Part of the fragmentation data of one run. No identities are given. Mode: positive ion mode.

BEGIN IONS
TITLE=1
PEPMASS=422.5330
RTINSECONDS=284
131.0008 41
149.0118 100
164.9570 23
167.0226 57
207.9831 16
212.0118 19
212.9205 30
225.9313 19
227.2012 17
246.9185 17
250.9747 15
268.9323 16
285.9590 30
298.0000 18
299.6880 18
311.9507 19
328.1238 15
377.0100 84
379.0097 15
384.4710 31
387.0230 18
397.0222 17
END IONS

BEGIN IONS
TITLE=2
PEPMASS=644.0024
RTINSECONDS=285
151.0040 9
210.9365 10
210.9692 7
217.0817 5
281.0996 16
288.9059 7
305.0140 12
419.0356 5
436.9844 6
441.8648 6
460.8673 8
480.9929 7
496.0060 7
505.8923 7
528.7214 7
549.0292 8
551.4214 7
559.0609 7
582.9873 7
585.0336 5
602.0513 6
644.0109 100
END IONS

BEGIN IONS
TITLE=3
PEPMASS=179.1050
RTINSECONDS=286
91.0545 55
103.0261 33
119.0446 100
132.9329 28
137.9234 24
164.9829 24
END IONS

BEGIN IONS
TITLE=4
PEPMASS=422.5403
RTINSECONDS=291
98.9736 25
124.0833 18
130.9994 60
137.0102 19
149.0143 70
167.0160 43
201.9434 21
207.9383 22
243.9377 18
246.9185 40
263.9565 23
274.9305 47
285.9511 20
290.9300 23
298.9926 18
317.9923 21
331.9633 32
349.9625 20
369.8451 19
377.0139 100
379.0148 24
393.9637 22
END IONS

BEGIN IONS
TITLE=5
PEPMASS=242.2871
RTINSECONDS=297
83.0842 8
85.0980 5
112.0306 11
126.0609 5
129.0905 4
242.2844 100
END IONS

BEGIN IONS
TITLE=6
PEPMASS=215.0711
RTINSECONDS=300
84.9958 38
85.0659 15
90.9042 13
103.0063 15
113.9633 55
114.9621 12
131.9743 11
145.0651 20
149.9400 20
156.0832 15
178.0142 20
184.1125 100
200.0391 25
204.0640 67
206.0661 15
211.9228 23
212.0679 13
212.1093 52
213.0645 17
213.1202 11
215.0703 47
END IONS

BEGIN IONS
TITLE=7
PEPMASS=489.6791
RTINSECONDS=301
184.1123 10
212.1076 10
268.0975 62
269.1002 10
280.0647 4
286.1071 4
298.0756 12
299.0778 2
314.0865 10
316.0860 21
317.0894 4
319.0985 6
328.1026 27
329.1052 3
333.1142 24
334.0968 24
335.1001 4
342.1185 69
343.1209 9
370.0968 2
388.1075 7
489.6790 100
END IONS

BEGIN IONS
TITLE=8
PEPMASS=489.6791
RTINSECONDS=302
184.1126 8
212.1078 10
213.1121 2
268.0974 48
269.1007 10
280.0652 4
286.1070 3
298.0754 11
314.0861 8
316.0861 17
317.0885 3
319.0984 6
328.1021 22
329.1069 3
333.1141 19
334.0974 18
335.0998 4
342.1182 57
343.1209 6
378.0868 2
388.1078 5
489.6790 100
END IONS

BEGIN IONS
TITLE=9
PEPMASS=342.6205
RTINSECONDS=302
184.1120 17
212.1075 15
213.1117 5
268.0970 100
269.0990 17
286.1066 3
298.0724 7
314.0460 4
314.0878 6
316.0949 5
319.0984 6
326.0435 4
327.0826 4
328.1030 4
333.1135 9
334.0960 10
341.0987 94
END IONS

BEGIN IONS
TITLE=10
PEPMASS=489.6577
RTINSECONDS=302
184.1124 16
212.1074 15
213.1106 3
268.0970 85
269.0998 14
280.0654 7
286.1085 4
298.0764 17
305.0833 3
314.0868 16
316.0862 27
317.0895 4
319.0999 9
328.1027 38
329.1027 4
333.1140 32
334.0972 29
335.1008 5
342.1179 100
343.1217 10
378.0866 3
388.1070 11
END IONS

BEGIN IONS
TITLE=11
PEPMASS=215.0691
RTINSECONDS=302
113.9624 20
121.0201 24
131.9747 30
132.9556 12
133.0343 14
149.9375 16
168.0812 15
176.1161 20
184.1120 85
190.0390 21
197.1337 26
204.0647 100
206.0647 21
210.0873 14
212.1089 98
215.0672 70
END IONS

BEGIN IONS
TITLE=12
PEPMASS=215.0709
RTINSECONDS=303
113.9637 53
116.0513 17
131.9731 20
133.9254 23
149.9430 15
154.1189 15
155.0165 12
169.0910 21
183.0838 13
183.1022 14
184.1156 51
189.7866 14
190.0487 39
194.0763 17
195.0611 25
196.1147 14
200.0373 40
204.0637 59
207.1241 15
210.0706 25
212.1048 100
215.0698 75
END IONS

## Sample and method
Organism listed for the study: Homo sapiens
Mass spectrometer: maXis
Study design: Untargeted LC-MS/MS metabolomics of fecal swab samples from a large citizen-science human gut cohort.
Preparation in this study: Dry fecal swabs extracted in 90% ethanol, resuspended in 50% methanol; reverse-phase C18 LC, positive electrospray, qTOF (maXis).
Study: AmericanGut3K dataset
